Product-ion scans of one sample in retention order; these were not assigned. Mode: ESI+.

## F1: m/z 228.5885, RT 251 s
very strong (over 50%): 208.0749
strong (20 to 50%): 56.9655 135.0804 171.0564 180.0618
medium (5 to 20%): 98.9757 107.0494 112.9910 131.0017 152.0486 161.0539 165.0563 174.0619 184.0644 189.0674 191.1063 193.0696 199.0698 217.0804 225.0429
weak (up to 5%): 95.0496 115.0068 117.0701 133.0642 142.0463 149.0120 153.0387 161.0960 169.0169 178.0644 187.0275 190.0641 207.0324 209.1172 212.0834 213.0906

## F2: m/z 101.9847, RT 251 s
very strong (over 50%): 56.9655 79.0184
strong (20 to 50%): 88.0236
medium (5 to 20%): 70.0132

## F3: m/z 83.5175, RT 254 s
very strong (over 50%): 56.0502
strong (20 to 50%): 71.3021
medium (5 to 20%): 57.9418 59.0958 75.3170 76.5646

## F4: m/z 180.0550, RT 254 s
very strong (over 50%): 56.9655
strong (20 to 50%): 97.9917
medium (5 to 20%): 116.0021 174.9848
weak (up to 5%): 54.0346 84.9602 103.0072 134.0126 139.0179 156.9741 159.9916

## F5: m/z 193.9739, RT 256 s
very strong (over 50%): 135.0441
strong (20 to 50%): 58.0658
medium (5 to 20%): 107.0494
weak (up to 5%): 56.9656 59.0737 170.9576 176.0708

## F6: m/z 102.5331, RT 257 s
very strong (over 50%): 56.9655
strong (20 to 50%): 79.0184
medium (5 to 20%): 70.0132 88.0236

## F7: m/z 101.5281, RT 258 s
very strong (over 50%): 56.9655 79.0184
medium (5 to 20%): 70.0131 88.0235
weak (up to 5%): 59.0610 61.0079 97.9915

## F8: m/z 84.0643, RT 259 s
very strong (over 50%): 56.0502

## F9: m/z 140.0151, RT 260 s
very strong (over 50%): 74.0970
strong (20 to 50%): 56.9655
medium (5 to 20%): 114.0889 116.9660 116.9724
weak (up to 5%): 57.9355 73.0311 80.9453 98.9615 111.9682

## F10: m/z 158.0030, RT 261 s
very strong (over 50%): 97.0079 106.9922 125.0026
strong (20 to 50%): 78.9975
medium (5 to 20%): 56.9654 120.0236 130.0079 148.0184
weak (up to 5%): 56.0502 60.9873 74.0243 86.0969 95.0493 97.9915 112.0755 112.1123 113.0603 127.0063 158.0031

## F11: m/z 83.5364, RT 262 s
very strong (over 50%): 56.0502
medium (5 to 20%): 68.4876 72.1624 72.1657

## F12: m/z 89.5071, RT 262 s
very strong (over 50%): 72.0813
strong (20 to 50%): 61.0291
medium (5 to 20%): 72.0450

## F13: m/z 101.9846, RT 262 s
very strong (over 50%): 56.9655 79.0183
strong (20 to 50%): 88.0235
medium (5 to 20%): 70.0131

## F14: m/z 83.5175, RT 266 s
very strong (over 50%): 56.0502 70.4157
medium (5 to 20%): 66.6708

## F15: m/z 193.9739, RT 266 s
very strong (over 50%): 135.0441
strong (20 to 50%): 58.0658
medium (5 to 20%): 107.0494
weak (up to 5%): 170.9576 176.0708

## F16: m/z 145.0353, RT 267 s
very strong (over 50%): 122.0193
medium (5 to 20%): 78.9975 97.0079 145.0351
weak (up to 5%): 60.9871 62.9297 84.9600 99.0035 104.0089 120.0236 121.9663 140.0297

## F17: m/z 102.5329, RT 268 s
very strong (over 50%): 56.9655 79.0184
medium (5 to 20%): 70.0131 88.0235
weak (up to 5%): 97.0288

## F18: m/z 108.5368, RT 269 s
very strong (over 50%): 86.0068
medium (5 to 20%): 56.9655 67.0549 77.0017 79.0338 95.0122

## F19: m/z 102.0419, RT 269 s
very strong (over 50%): 56.9655
strong (20 to 50%): 79.0184 88.0236
medium (5 to 20%): 70.0131
weak (up to 5%): 61.0079

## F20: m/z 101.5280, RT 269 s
very strong (over 50%): 56.9655 79.0184
medium (5 to 20%): 70.0131 88.0236
weak (up to 5%): 59.0610 61.0078 97.9916

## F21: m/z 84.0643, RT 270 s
very strong (over 50%): 56.0502
weak (up to 5%): 79.8883

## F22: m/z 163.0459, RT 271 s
very strong (over 50%): 140.0298 163.0457
strong (20 to 50%): 105.0338 139.9820
medium (5 to 20%): 80.9456 84.9603 116.9664 122.0195 138.0342
weak (up to 5%): 76.9284 95.0497 98.9559 107.0860 145.0647

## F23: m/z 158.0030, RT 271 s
very strong (over 50%): 97.0080 106.9922 125.0026
strong (20 to 50%): 78.9975
medium (5 to 20%): 56.9655 120.0237 130.0080 148.0183
weak (up to 5%): 70.0654 86.0972 102.0128 102.0917 112.0758 112.1123 113.0598 158.0029

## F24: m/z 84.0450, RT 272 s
very strong (over 50%): 84.0449
strong (20 to 50%): 56.0502

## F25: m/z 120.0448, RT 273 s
very strong (over 50%): 102.0918
medium (5 to 20%): 65.9539 74.0604 92.0498 120.0443

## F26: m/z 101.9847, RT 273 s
very strong (over 50%): 56.9655
strong (20 to 50%): 79.0184 88.0236
medium (5 to 20%): 70.0131

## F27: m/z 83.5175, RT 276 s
very strong (over 50%): 56.0501 72.4907
strong (20 to 50%): 66.5193 68.1178 72.0686

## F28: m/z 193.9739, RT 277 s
very strong (over 50%): 135.0440
strong (20 to 50%): 58.0658
medium (5 to 20%): 107.0494
weak (up to 5%): 152.9468 170.9575

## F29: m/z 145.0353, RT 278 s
very strong (over 50%): 122.0194
medium (5 to 20%): 78.9976 97.0080 145.0352
weak (up to 5%): 60.9871 62.9299 80.9933 84.9601 104.0089 120.0238 121.9663 140.0294

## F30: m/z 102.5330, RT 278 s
very strong (over 50%): 56.9655
strong (20 to 50%): 79.0184 88.0236
medium (5 to 20%): 70.0131
weak (up to 5%): 68.0122

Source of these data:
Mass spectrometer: Q Exactive Plus
Study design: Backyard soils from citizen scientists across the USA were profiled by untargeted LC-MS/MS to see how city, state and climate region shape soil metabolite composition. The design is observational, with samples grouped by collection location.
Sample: material: backyard soil; setting: city: Harrah; state: OK; method: C18 reverse phase, positive mode, Q Exactive Plus; extract: methanol/dichloromethane/ethyl acetate/acetonitrile 1:1:1:1
Study: Universtiy of Oklahoma USA soils 2019
Keywords: soil, citizen science
